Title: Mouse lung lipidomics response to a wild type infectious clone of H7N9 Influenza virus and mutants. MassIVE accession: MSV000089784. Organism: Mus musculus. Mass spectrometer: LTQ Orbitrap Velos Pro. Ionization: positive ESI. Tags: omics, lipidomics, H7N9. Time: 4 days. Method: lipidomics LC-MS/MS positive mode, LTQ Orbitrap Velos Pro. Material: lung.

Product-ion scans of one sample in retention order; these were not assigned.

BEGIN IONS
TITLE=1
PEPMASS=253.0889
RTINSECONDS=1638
123.0925 56
137.0777 42
165.1685 53
169.0062 60
175.0420 59
193.0935 214
195.0524 607
197.0688 83
207.2272 154
210.9727 846
217.2135 225
225.1315 92
235.1067 999
END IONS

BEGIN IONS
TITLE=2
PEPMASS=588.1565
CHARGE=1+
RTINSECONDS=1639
341.2776 259
392.4026 288
429.0167 193
438.3414 154
453.3381 201
455.3138 195
493.1534 188
524.6525 176
525.4497 383
528.0439 289
529.2566 417
530.5518 307
543.3580 302
544.4021 169
553.3002 170
569.5983 427
570.3857 999
571.3107 535
END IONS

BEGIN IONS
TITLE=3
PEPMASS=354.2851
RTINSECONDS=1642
103.0757 999
175.0670 657
267.0058 230
309.3242 46
336.3162 84
337.2368 342
END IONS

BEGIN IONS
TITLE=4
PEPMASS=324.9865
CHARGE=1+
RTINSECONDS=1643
109.0807 56
123.0334 107
206.9752 77
227.1577 109
251.1317 85
265.1594 166
266.1985 64
267.2099 181
269.2668 88
279.2553 164
280.1581 119
281.1162 239
283.1815 205
283.9712 77
289.2389 150
293.1327 185
306.2884 98
307.1909 999
END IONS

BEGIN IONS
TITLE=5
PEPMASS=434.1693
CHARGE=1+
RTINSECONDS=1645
237.0629 316
385.0978 999
385.7542 59
416.9920 332
END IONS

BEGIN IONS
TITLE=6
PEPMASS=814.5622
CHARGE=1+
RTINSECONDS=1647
628.6756 48
629.5598 999
630.2231 41
673.5164 143
796.5306 103
END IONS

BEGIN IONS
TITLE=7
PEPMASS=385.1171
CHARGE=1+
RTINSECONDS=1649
149.0449 259
163.0605 999
167.0554 55
181.0711 260
237.0791 53
281.0512 207
297.0466 66
299.0619 243
324.3263 157
END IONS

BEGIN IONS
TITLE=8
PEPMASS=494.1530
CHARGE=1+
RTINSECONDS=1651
115.0559 75
125.1308 89
183.9637 97
363.1472 89
364.3307 99
406.4509 81
413.2408 80
431.3151 338
434.3306 257
435.2645 72
436.2972 113
448.2563 82
449.3219 999
475.4921 408
476.3495 893
477.1997 247
478.1395 126
488.4435 74
END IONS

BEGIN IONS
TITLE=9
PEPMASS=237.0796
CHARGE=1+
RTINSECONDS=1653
116.9682 861
134.9787 112
195.0361 999
237.0796 721
END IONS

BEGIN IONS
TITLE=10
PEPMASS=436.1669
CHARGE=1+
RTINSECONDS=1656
237.0209 118
238.0551 50
239.0010 173
386.2163 41
387.0719 999
391.2397 346
418.3864 119
419.0734 287
END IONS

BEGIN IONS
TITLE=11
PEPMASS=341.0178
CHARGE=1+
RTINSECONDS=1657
97.1341 124
109.1288 114
111.1331 116
151.1675 87
209.1591 121
267.2990 267
281.2691 445
283.0403 131
284.2846 105
285.3508 423
295.3342 188
296.2568 117
299.2780 466
322.2508 275
323.2783 999
324.0889 179
325.0255 469
326.0566 165
END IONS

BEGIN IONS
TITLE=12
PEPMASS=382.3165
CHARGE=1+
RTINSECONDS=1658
103.0028 999
175.0231 550
319.1315 69
322.2020 42
337.1909 229
364.2517 371
365.3376 93
END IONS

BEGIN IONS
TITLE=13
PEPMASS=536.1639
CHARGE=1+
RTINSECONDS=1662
147.0656 41
149.0449 580
167.0555 126
221.0843 132
223.0633 109
225.0428 40
239.0949 62
281.0513 786
299.0620 999
326.9656 77
341.0178 106
344.9764 235
359.0289 133
415.0370 456
END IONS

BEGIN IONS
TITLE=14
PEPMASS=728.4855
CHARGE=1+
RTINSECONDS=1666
184.0038 999
545.4958 58
587.4974 75
630.6238 99
669.4722 263
710.5742 126
END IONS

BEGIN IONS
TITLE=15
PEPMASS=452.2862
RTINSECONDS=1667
389.2685 125
392.4247 46
407.2182 999
434.2436 396
435.2783 205
END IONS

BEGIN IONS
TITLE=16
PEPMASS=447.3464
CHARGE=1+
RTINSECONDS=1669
85.1139 130
99.0971 127
141.0108 602
148.9395 70
289.0694 999
307.1045 355
342.9702 70
384.1938 60
387.1672 48
389.4033 52
402.3639 79
429.3188 253
430.2617 120
431.0942 873
END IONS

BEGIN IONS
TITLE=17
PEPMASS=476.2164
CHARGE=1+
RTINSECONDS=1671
134.9288 109
326.9993 253
346.2564 53
355.0985 198
371.0649 999
372.0054 58
413.3463 137
418.2062 60
419.3410 46
420.2440 97
431.1837 163
457.7339 43
458.4056 343
459.3233 303
END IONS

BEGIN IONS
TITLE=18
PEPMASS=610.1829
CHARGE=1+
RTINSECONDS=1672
149.0448 158
221.0842 266
239.0950 128
266.9986 53
281.0511 159
285.0096 291
299.0618 181
311.2945 91
355.0698 999
400.9843 112
415.0365 84
418.9957 55
END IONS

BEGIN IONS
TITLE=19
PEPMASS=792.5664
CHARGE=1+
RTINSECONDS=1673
95.0857 45
124.9993 57
184.0731 999
185.0772 118
465.2357 112
509.2029 95
END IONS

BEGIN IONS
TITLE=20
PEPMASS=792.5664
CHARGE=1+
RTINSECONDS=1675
183.9420 41
605.5643 147
606.5593 168
607.5901 999
608.3193 42
651.5287 184
749.5588 43
774.5391 319
END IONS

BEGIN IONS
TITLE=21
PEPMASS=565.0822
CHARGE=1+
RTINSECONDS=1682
341.2429 84
358.1625 112
371.0703 999
392.3195 60
393.3323 91
435.4130 67
459.2643 92
460.1910 496
477.0074 129
488.8755 64
502.4020 55
505.4861 59
507.4033 67
509.3813 62
546.7001 199
547.5448 283
548.4658 120
556.6708 86
END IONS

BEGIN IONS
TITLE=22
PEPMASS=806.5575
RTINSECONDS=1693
183.9685 579
621.5432 760
650.4442 326
656.5449 91
662.5243 444
665.6860 205
676.5621 149
706.4829 324
719.5620 628
720.4330 89
738.6173 96
756.6090 112
770.6005 125
771.5730 203
772.6603 560
774.5321 126
788.4979 999
789.5784 120
END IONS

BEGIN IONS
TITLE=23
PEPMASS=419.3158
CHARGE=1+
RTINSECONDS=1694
127.0108 781
133.0331 80
141.1384 56
149.0334 188
177.1791 71
195.0522 295
265.2234 96
275.0385 999
289.1847 42
293.1496 524
331.2189 61
345.2591 47
361.1370 74
363.2740 93
374.3510 62
375.1235 100
401.3120 492
402.1280 44
END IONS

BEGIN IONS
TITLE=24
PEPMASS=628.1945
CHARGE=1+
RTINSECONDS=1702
207.0463 77
223.0193 392
341.2603 386
342.3254 102
355.0709 203
371.0722 999
445.1004 399
593.1103 369
609.8914 48
610.9250 115
END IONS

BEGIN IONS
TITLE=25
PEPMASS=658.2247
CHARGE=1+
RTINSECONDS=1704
207.0545 107
223.0026 252
224.0000 106
224.9659 129
355.0363 177
356.0481 114
357.0005 304
371.0499 481
372.0867 326
373.0689 999
445.0871 131
446.2152 155
447.1090 433
595.0381 358
END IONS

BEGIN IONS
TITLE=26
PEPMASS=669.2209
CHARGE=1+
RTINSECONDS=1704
292.1714 331
341.3891 543
349.2731 332
373.2311 326
385.2696 513
393.3122 353
402.2765 507
482.7992 628
484.0870 400
484.8120 654
557.1127 417
567.4431 385
571.4958 999
606.5785 514
609.5723 355
613.5336 718
624.5791 607
651.5798 964
END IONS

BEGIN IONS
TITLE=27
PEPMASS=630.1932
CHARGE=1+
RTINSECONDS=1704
206.9694 95
208.9127 61
223.0093 310
224.0038 143
225.0439 220
355.1405 60
356.1599 103
357.1396 141
371.0655 589
372.1103 376
373.0860 999
391.0732 73
445.1720 142
446.2102 70
447.2033 340
595.0157 548
611.6749 94
612.8517 239
END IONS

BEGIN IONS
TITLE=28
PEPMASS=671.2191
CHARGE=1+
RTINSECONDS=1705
256.1157 264
284.1869 331
307.1463 316
308.2401 319
353.3358 283
372.0989 361
383.1510 358
384.4266 379
405.1858 281
416.2621 263
506.1982 391
573.5809 999
597.3652 334
608.4424 624
611.3986 391
613.5863 335
653.4994 774
654.6730 404
END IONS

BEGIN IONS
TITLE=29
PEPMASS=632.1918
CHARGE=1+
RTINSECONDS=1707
222.9843 182
223.9922 150
225.0764 307
356.9583 262
358.1371 128
371.0641 150
372.1798 176
373.0865 999
374.0958 416
375.1093 658
392.2406 169
447.1278 214
449.1120 361
491.4741 150
596.6758 235
597.2816 821
614.4620 412
615.2626 224
END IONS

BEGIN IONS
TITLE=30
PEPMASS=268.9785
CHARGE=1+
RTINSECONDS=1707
93.0542 12
95.0860 17
104.9928 20
109.1014 13
127.1127 11
154.0654 10
184.8559 13
251.1993 37
266.9911 12
268.9788 999
END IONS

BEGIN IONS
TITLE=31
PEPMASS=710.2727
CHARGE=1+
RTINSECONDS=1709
355.2859 242
371.1409 470
445.2115 318
525.5499 658
569.4658 334
593.2411 417
599.0752 286
615.3448 243
629.5669 227
647.6125 481
650.6321 221
665.4200 521
666.4625 341
667.4932 495
674.3993 214
675.4702 226
678.7554 262
692.5760 999
END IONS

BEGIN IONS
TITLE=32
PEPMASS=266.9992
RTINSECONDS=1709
250.9669 19
251.9755 6
266.9992 999
END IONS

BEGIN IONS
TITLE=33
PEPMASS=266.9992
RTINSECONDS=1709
121.1273 43
123.1508 83
155.0595 106
169.1777 151
191.1747 43
193.0710 58
203.2472 76
207.1247 66
209.1290 102
211.1908 270
225.1664 114
231.2356 152
248.2086 63
249.1876 999
250.0425 69
END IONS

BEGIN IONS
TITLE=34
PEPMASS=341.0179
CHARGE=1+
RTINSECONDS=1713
95.0531 306
109.1311 357
111.0767 210
123.1568 290
151.1536 133
249.2309 173
253.1425 79
266.2950 94
267.2463 638
269.1507 65
281.3129 223
285.2804 994
295.0021 64
299.3178 151
322.2166 130
323.2033 407
325.0260 999
325.9865 470
END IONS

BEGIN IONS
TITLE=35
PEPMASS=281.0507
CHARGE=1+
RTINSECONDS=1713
123.1513 55
155.1026 42
179.1342 47
191.1890 52
193.1834 50
207.2069 103
221.2273 322
223.0349 242
235.2656 55
239.0439 362
253.3073 59
263.2840 999
265.0930 48
END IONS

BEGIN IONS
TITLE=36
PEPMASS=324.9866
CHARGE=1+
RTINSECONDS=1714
159.0670 57
199.0806 50
217.2711 45
223.2006 49
225.0468 76
264.2972 57
265.1737 113
267.1958 70
269.1930 82
279.1872 108
280.0857 58
281.1052 61
284.0704 52
289.2637 209
297.2500 94
306.3746 246
307.1990 999
308.2735 83
END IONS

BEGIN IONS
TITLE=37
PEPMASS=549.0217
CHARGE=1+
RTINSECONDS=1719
460.9868 999
462.0244 73
489.3786 51
530.6179 93
531.4966 135
540.9577 63
END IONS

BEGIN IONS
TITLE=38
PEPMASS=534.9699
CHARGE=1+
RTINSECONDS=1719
97.0046 36
122.9434 34
125.0015 32
127.9030 34
161.8626 38
198.8131 36
199.9520 42
217.1053 30
221.8740 29
341.1334 37
349.1257 37
473.2723 32
534.9701 999
END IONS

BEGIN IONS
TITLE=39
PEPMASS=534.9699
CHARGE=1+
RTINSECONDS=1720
195.0849 189
347.2746 131
395.3858 140
405.4851 121
430.2812 142
433.3702 103
461.3086 173
471.5404 234
472.3309 229
475.2980 512
476.7262 134
477.3745 113
479.3128 128
489.4426 529
490.5536 186
499.5146 185
516.6115 499
517.4063 999
END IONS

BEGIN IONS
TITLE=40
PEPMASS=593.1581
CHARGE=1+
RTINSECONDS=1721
184.0610 92
194.9553 60
311.3852 59
341.3169 73
355.0507 999
371.0311 117
399.2027 73
447.3260 74
519.3175 64
532.2859 77
533.4724 100
535.3118 111
548.1454 108
557.5975 57
574.6660 171
575.4325 403
577.2275 86
585.0246 149
END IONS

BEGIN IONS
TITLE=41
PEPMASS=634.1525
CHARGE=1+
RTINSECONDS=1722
616.5164 999
617.3742 865
END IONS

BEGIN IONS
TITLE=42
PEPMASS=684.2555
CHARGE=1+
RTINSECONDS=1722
149.0449 434
167.0553 126
221.0843 445
223.0631 76
225.0429 393
239.0951 173
266.9968 41
281.0510 141
285.0099 380
299.0618 163
324.9861 94
341.0180 642
355.0705 291
359.0288 999
400.9851 146
418.9972 50
429.0871 77
475.0034 53
END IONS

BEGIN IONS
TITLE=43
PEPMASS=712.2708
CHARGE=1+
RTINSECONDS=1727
341.3646 289
371.0821 218
373.0173 397
474.3153 220
571.4513 920
614.5192 201
617.1399 249
625.3606 300
649.4596 320
652.3856 317
656.4751 281
669.0172 207
673.1764 286
676.4368 202
680.4703 230
693.5471 214
694.4520 999
695.5371 310
END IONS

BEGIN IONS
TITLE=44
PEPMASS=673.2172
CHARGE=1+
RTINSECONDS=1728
341.4014 285
393.7706 298
483.4210 290
531.4580 470
532.5171 895
541.3983 250
574.5812 336
596.1530 252
599.3809 416
610.4559 284
615.4105 253
628.5153 413
629.4175 247
638.5328 561
654.6743 999
655.5656 718
656.5414 590
657.2728 293
END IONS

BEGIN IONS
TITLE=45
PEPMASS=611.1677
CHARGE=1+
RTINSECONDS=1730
149.0447 220
221.0842 289
222.0842 183
239.0938 160
240.0952 64
281.0512 130
282.0517 80
285.0096 284
286.0107 180
299.0611 168
300.0626 117
344.9799 61
355.0700 758
356.0706 999
400.9855 82
401.9855 103
415.0342 64
426.3279 64
END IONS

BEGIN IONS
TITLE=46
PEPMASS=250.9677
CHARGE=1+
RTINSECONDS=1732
59.0220 45
113.0704 43
117.1188 156
123.0805 147
124.9995 51
135.0510 81
165.0767 42
175.0278 350
191.1609 59
193.0473 94
194.1127 56
195.0856 77
205.1918 86
208.9628 144
215.1207 286
233.1001 999
END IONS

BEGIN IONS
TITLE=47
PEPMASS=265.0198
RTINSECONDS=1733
109.1331 88
123.1020 131
125.1461 65
127.1087 43
135.0888 48
149.0505 151
151.1861 119
205.2190 104
207.2144 180
209.1356 78
221.1873 53
229.2848 188
237.2197 43
246.2415 149
247.2316 999
248.2016 55
END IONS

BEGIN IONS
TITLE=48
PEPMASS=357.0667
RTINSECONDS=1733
266.9986 23
267.9992 18
268.9963 68
270.9755 22
285.0100 120
286.0101 97
287.0070 369
341.0362 17
357.0680 999
END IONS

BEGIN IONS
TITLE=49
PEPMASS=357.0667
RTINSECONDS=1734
245.2281 46
267.0177 282
268.0053 261
268.9842 999
287.0742 76
339.3005 46
341.0687 124
END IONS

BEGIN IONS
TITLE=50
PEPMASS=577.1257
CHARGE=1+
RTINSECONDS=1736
221.1115 847
237.2722 122
239.2764 107
265.3001 136
281.0818 733
319.2984 114
355.0946 999
415.0212 660
475.1692 108
489.2116 374
503.5507 115
516.4406 111
517.4308 181
519.4099 207
558.7155 299
559.5981 528
560.4351 265
561.2088 125
END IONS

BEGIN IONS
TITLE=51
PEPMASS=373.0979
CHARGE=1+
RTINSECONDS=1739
266.9994 47
268.9965 167
283.0490 41
283.2640 45
285.0099 236
286.0100 155
287.0068 999
301.0585 63
357.0681 434
END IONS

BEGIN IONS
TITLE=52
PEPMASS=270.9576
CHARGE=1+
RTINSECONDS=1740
106.8444 124
158.1542 999
159.1565 95
224.8617 100
224.9332 92
238.2072 114
246.9305 88
END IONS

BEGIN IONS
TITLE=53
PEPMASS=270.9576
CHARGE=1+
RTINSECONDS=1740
113.1086 100
158.1568 182
159.1493 524
183.0733 99
185.0657 105
197.0920 87
203.0025 59
205.1631 64
210.9254 199
213.2591 119
217.0475 77
225.2553 85
226.1145 139
229.1127 426
230.1272 86
235.1530 105
253.1081 999
254.1227 183
END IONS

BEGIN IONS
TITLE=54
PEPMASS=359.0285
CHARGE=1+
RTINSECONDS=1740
220.7798 40
268.9942 122
270.9926 199
274.2015 41
287.0067 790
288.0069 271
289.0036 999
309.6826 47
END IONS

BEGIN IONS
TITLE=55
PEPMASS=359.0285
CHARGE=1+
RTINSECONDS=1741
169.0425 49
229.1987 44
247.3124 70
268.0935 87
269.0298 387
269.9879 125
270.9745 609
291.3450 44
295.1401 98
296.2112 72
299.2572 142
301.1166 83
303.0879 45
313.2320 132
314.2160 291
341.3132 999
342.1735 199
343.0477 120
END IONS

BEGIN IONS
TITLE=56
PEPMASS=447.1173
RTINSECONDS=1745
148.9904 153
149.0231 104
149.0449 258
151.0417 114
167.0003 232
223.0646 59
225.0451 53
227.0336 58
231.2514 41
290.1462 40
341.0178 144
342.0139 89
343.0158 723
359.0277 160
360.0297 126
361.0260 999
431.0893 91
END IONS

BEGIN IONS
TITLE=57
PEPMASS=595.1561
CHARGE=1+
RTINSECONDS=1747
195.0344 145
321.1428 151
357.0331 284
377.2546 627
421.2630 304
481.4506 159
487.0611 170
488.1759 273
531.5239 324
532.6700 194
535.2990 467
537.4532 424
539.4055 881
549.5621 379
550.5898 750
576.5292 500
577.4528 999
578.6182 170
END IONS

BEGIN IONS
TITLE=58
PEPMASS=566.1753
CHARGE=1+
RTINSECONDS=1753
223.0626 96
281.0886 194
297.0857 246
298.9388 220
371.0069 88
372.1315 121
392.3615 46
425.4241 90
429.1724 41
461.0825 130
503.2720 123
521.0714 999
548.2527 219
549.4664 43
END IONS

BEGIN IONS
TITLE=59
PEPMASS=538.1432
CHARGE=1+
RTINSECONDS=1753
149.0450 910
151.0417 260
167.0555 157
184.0737 173
221.0837 134
223.0677 116
281.0511 732
282.0524 312
283.0485 812
299.0620 801
300.0627 331
301.0591 999
346.9731 280
361.0264 194
416.0375 139
417.0350 770
419.8524 136
478.8630 148
END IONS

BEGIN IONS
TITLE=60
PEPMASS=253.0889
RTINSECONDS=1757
123.0961 47
137.1734 42
151.1542 45
165.1488 42
168.9248 75
177.0942 44
189.2220 43
192.9673 129
194.9908 638
197.0539 69
207.2163 84
210.9987 843
211.9172 49
217.1706 245
235.1409 999
END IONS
